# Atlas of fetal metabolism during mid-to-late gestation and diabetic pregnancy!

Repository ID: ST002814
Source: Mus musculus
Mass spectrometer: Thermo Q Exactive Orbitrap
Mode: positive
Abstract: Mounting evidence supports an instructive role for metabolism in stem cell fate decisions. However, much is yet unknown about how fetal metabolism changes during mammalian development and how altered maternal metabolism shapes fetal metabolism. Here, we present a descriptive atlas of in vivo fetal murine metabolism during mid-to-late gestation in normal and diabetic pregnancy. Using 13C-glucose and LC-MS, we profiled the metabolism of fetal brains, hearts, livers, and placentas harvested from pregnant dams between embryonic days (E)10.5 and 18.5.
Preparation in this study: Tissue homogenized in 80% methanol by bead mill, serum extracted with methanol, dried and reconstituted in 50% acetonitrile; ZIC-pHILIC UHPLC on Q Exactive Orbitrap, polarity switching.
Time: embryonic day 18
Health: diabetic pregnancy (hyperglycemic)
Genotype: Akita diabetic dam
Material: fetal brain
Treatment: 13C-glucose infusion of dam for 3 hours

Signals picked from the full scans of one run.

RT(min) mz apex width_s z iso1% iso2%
12.49 87.0071 1.9e4 17 - - -
12.49 884.7924 1.8e4 27 - - -
12.49 130.0460 1.3e4 17 - - -
12.49 827.9182 1.3e4 23 3 158 -
12.49 95.0606 1.1e4 143 - - -
12.49 118.1000 1.1e4 312 - - -
12.55 276.0702 1.8e5 20 - - -
12.55 492.1805 1.4e5 17 1 23 -
12.55 212.1762 1.3e5 30 - - -
12.55 194.0440 1.2e5 20 - - -
12.55 286.0546 1.1e5 20 1 14 -
12.55 212.0546 1.1e5 20 - - -
12.55 353.1175 1.1e5 17 - - -
12.55 986.1932 9.9e4 17 - - -
12.55 681.0984 9.3e4 17 1 25 -
12.55 258.0598 8.7e4 20 - - -
12.55 212.0098 7.7e4 26 - - -
12.55 533.1624 6.4e4 23 - - -
12.55 73.9023 5.5e4 17 - - -
12.55 988.8229 4.7e4 44 - - -
12.55 130.0492 4.3e4 27 - - -
12.55 981.2380 4.3e4 14 - - -
12.55 80.5181 3.3e4 17 - - -
12.55 876.2120 3.2e4 17 - - -
12.55 988.9398 3.0e4 20 - - -
12.55 643.1440 3.0e4 17 - - -
12.55 129.0170 2.6e4 17 - - -
12.55 382.1989 2.6e4 37 - - -
12.55 240.0492 2.5e4 13 - - -
12.55 176.0334 2.4e4 13 - - -
12.55 262.0494 2.2e4 26 - - -
12.55 73.3518 2.2e4 13 - - -
12.55 246.1326 2.1e4 77 - - -
12.55 618.0712 2.1e4 57 - - -
12.55 884.6821 1.8e4 50 - - -
12.55 84.0438 1.8e4 17 - - -
12.55 166.0491 1.7e4 20 - - -
12.55 710.5038 1.7e4 30 - - -
12.55 74.0234 1.5e4 33 - - -
12.55 73.0651 1.5e4 91 - - -
